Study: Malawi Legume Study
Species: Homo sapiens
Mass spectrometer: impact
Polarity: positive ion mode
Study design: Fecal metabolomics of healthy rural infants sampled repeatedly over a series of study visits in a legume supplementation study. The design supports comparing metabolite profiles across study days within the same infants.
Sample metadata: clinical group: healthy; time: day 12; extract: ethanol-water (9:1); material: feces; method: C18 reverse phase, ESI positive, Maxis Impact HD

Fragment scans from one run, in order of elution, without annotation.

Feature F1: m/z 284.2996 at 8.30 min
284.298 100
216.926 11
86.079 8
85.100 8
80.947 7
95.087 7
245.118 6
258.173 6
137.115 5
215.068 5
211.124 5
130.064 5
208.890 5
249.925 5
151.087 5
217.044 4
235.895 4
220.879 3
238.137 3
279.907 3
242.066 3

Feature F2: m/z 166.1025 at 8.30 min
124.089 100
166.100 83
125.090 8
149.092 3
81.046 3
107.060 3
108.073 3
125.033 3
126.079 3
84.047 2
83.060 2
148.090 2
109.063 2

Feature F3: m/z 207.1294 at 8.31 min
165.117 100
124.090 31
167.098 25
83.060 22
148.090 20
147.083 19
135.105 12
121.080 11
203.954 11
178.127 10
164.124 9
166.086 9
168.069 8
122.068 8
150.065 8

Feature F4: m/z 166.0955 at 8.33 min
124.088 100
148.091 11
125.093 5
125.074 4
85.040 4
107.063 3
84.044 3
83.057 3
149.084 3
81.040 2
124.055 2
137.039 2
150.072 2

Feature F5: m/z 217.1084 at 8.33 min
217.109 100
80.949 22
90.979 7
142.039 6
160.089 5

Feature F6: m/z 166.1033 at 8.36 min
166.102 100
124.089 62
125.091 7
125.077 6
84.047 6
148.091 5
107.064 4
149.072 4
83.064 3
150.069 3
121.077 2
138.095 2
123.058 2
123.094 2

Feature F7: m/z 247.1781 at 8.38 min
124.089 100
125.090 16
206.140 10
148.091 8
165.115 8
124.110 6
194.232 4
107.972 4
137.970 4
107.056 3
153.980 3
148.010 3
189.114 2

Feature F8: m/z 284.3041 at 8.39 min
80.949 100
261.896 75
255.147 65
163.156 64
161.108 60
216.922 60
186.196 56
217.104 56
279.917 53
83.088 51
99.052 49
266.283 47
169.996 44
265.147 44
262.907 42
265.252 42
209.079 40
209.152 40
187.153 38
242.142 36
101.059 35
253.901 35
109.101 33
95.086 29

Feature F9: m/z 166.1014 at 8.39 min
166.100 100
124.090 56
125.085 13
148.093 6
136.105 3
150.068 3
143.858 3
83.062 3
149.086 2
85.047 2
107.046 2
123.117 2
151.010 2
84.044 2

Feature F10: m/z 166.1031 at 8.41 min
166.101 100
124.090 69
125.073 10
148.088 5
138.105 4
94.062 3
84.047 2
164.132 2
126.023 2
82.030 2
126.067 2
137.082 2
149.090 2
151.171 2

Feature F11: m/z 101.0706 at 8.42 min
101.074 100
83.082 5

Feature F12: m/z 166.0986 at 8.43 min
166.100 100
124.090 44
148.090 5
83.063 4
125.087 3
84.046 3
134.947 2
98.061 2
133.977 2
150.088 1
122.082 1
126.069 1
151.012 1
85.043 1
80.949 1

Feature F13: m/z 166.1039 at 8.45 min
166.101 100
124.089 62
125.077 9
83.064 5
148.092 4
107.062 3
124.006 3
150.094 3
81.049 2
84.042 2
124.056 2
142.027 2
149.094 2
148.119 2
134.954 2
150.067 2
124.135 1

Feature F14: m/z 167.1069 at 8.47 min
124.090 100
125.090 16
151.019 8
149.080 8
108.043 5
84.050 5
127.094 4
139.066 4
124.122 4
126.076 4
150.065 4
84.962 3
121.107 3

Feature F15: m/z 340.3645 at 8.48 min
340.364 100
338.114 27
338.348 12
163.077 11
270.325 11
321.314 8
274.101 7
97.064 6
216.133 6
281.135 6
80.949 5
135.121 5
186.890 5
338.281 5
157.123 4
270.981 4
267.136 4

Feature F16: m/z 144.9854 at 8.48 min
121.968 100
144.986 41
131.963 17
85.039 8
122.968 8
104.047 8
103.953 5
121.946 5
103.055 4
124.154 4
123.965 4
126.025 3
116.955 3

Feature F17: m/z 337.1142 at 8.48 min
337.110 100
335.179 3
254.153 3
247.249 2
251.250 2
211.087 2
115.075 2
184.892 2
203.033 2
286.956 2
296.128 2
319.288 2
298.150 2
256.934 2
252.126 1
304.098 1
275.047 1
130.042 1
95.088 1

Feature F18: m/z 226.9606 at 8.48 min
90.978 100
158.968 34
225.138 19
202.988 8
141.961 7
211.118 7
142.995 6
155.076 6
194.084 5
180.022 5
141.001 4

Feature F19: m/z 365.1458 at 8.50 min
365.141 100
226.958 29
90.977 17
363.335 12
202.156 9
333.203 9
80.950 8
123.041 8
87.047 8
363.162 8
142.952 8
243.120 7
282.136 7
199.088 6
219.059 6
277.141 6
184.894 6
226.837 5
265.116 5
267.269 5
363.134 5

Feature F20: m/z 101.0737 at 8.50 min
101.072 100
83.089 5
84.038 5
88.004 3

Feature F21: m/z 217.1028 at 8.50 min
217.106 100
80.947 17
170.090 8
151.110 8
82.945 7
149.097 6
163.098 6
174.107 6
172.089 5
190.986 5

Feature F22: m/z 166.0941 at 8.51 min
166.097 100
124.088 69
84.045 9
125.067 6
125.091 5
149.086 3
148.082 3
108.004 2
124.120 2
107.062 2
149.026 2

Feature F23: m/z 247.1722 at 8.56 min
124.087 100
148.086 15
165.109 13
189.117 10
206.132 7
124.038 7
188.079 7
80.948 6
172.088 6
166.111 6
188.102 6
176.126 5
184.869 5
230.111 4
184.893 4
231.059 4
170.098 4

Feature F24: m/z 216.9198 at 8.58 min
176.081 100
150.996 90
175.101 90
162.102 69
178.141 55

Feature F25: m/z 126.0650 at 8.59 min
126.065 100
114.013 10
124.088 7
84.049 6
83.062 5

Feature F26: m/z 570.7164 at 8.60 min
570.720 100
568.564 30
300.298 13
532.353 11
184.889 9
117.093 9
348.252 9
568.321 8
301.284 8
137.103 8
244.234 7
567.588 7
203.132 7
282.283 7
529.034 7
210.090 7
255.249 7
357.874 7
302.694 7
567.879 6
568.411 6
568.486 6
256.269 6
563.368 6
336.925 6
568.878 6

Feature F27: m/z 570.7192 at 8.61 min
570.720 100
300.293 15
568.565 14
99.081 8
186.126 7
522.909 7
549.528 7
184.894 7
215.140 6
354.811 6
212.040 6
313.197 6
429.285 6
264.269 6
569.116 6
117.091 6
81.034 6
337.084 6
242.843 5
360.752 5
401.316 5
157.119 4
244.166 4
291.170 4
175.131 4
190.907 4
270.984 4
403.201 4

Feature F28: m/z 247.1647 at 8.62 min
124.087 100
206.139 11
148.087 6
83.062 5
164.113 5
207.093 5
211.051 4
190.097 4
125.090 4
120.081 3
189.109 3
189.087 3
205.084 3
165.101 3

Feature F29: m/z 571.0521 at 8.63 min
571.053 100
569.290 12
215.149 11
282.279 10
186.123 8
300.292 8
81.030 8
503.307 8
568.558 7
164.009 7
157.107 7
267.190 7
531.514 7
117.088 7
313.204 6
295.894 5
226.947 5
291.216 5
184.883 5
170.025 5
248.159 5
210.975 5
286.847 5
264.253 4

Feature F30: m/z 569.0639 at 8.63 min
117.094 100
90.981 90
226.952 83
244.162 83
175.137 73
284.815 73
552.520 72
99.081 59
565.099 58
332.237 56
430.901 54
342.207 50
118.091 47
186.118 42
247.827 41
567.305 40
325.206 38
406.316 38
153.125 37
485.153 36
516.533 36

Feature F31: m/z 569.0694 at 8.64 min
186.126 100
215.146 58
184.889 48
117.090 47
552.537 45
226.953 44
247.837 39
175.130 38
282.279 37
300.289 36
87.042 26
99.079 26
89.058 24
286.824 24
291.219 24
137.054 23
332.245 23
81.032 22
247.806 21
273.192 21
503.317 21
566.357 21
252.268 20
101.042 18
200.122 18
115.074 17
331.214 17
342.712 17
566.295 17

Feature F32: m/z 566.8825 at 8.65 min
563.383 100
244.161 99
117.089 89
282.282 75
233.180 71
234.182 65
226.949 63
516.343 63
81.028 61
389.258 61
564.379 60
312.332 59
186.125 55
157.102 49
552.714 46
553.581 46
552.544 43
380.237 41
81.073 37
230.091 37
331.220 37
449.844 37
527.021 37
214.140 36
545.265 36
197.116 35
552.355 35
79.054 34
162.122 34
466.264 34
561.216 34

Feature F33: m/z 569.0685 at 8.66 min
117.091 100
566.561 64
247.833 56
267.171 50
233.173 45
215.150 40
81.029 39
371.239 38
186.129 37
302.207 35
226.957 34
244.167 34
157.102 31
267.855 28
302.702 27
273.183 26
474.744 26
309.330 25
554.895 25
438.279 24
286.859 23
553.592 23
99.079 22
458.762 21
534.357 20

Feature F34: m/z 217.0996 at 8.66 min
217.103 100
128.036 8
202.093 8
150.064 8
175.090 7
115.053 6
137.060 5

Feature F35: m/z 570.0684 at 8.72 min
184.891 100
568.567 90
300.289 79
273.184 64
90.978 62
267.176 59
355.807 53
190.027 44
438.335 44
283.290 41
157.102 40
369.017 37
446.692 34
458.817 34
498.073 34
402.750 33
532.346 32
117.089 31
147.005 30
181.100 30
233.174 30
269.857 30
380.241 30
496.319 30
508.666 30
139.074 29
202.859 29
266.282 29
388.838 29
551.519 29

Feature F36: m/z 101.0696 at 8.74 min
101.071 100
83.087 9
89.001 2

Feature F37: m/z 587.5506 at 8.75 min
587.547 100
186.123 17
298.974 12
340.743 11
522.870 11
252.876 10
267.175 10
343.150 10
492.282 10
291.165 9
473.855 9
109.089 8
304.164 8
570.127 8
185.040 8
264.269 8
329.157 8
90.975 7
175.953 7
292.218 7
299.314 7
305.869 7
431.781 7
545.366 7
140.046 7
162.907 7
184.073 7
283.994 7
302.710 7
346.785 7
421.848 7
584.070 7
584.584 7

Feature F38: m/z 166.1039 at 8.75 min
124.087 100
148.086 11
125.086 10
107.058 10
149.070 5
84.040 3
85.034 2
109.002 2
126.069 2
137.066 2

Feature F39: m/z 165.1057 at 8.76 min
124.086 100
84.046 17
125.068 9
107.059 8
83.059 7
148.088 7
160.984 5
80.951 5
123.091 4
125.088 4
123.841 4
126.077 4
135.106 4
146.072 4
81.043 3
124.060 3

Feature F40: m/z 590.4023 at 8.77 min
587.546 100
590.404 99
588.557 68
215.143 17
81.032 13
588.401 13
186.123 12
184.890 12
175.131 11
588.888 11
117.089 10
80.949 10
244.176 9
282.829 8
267.175 7
216.920 6
447.889 6
479.853 6
588.322 6
588.460 6
286.872 5
275.866 5
380.252 5
582.810 5
584.795 5
291.849 5
476.040 5
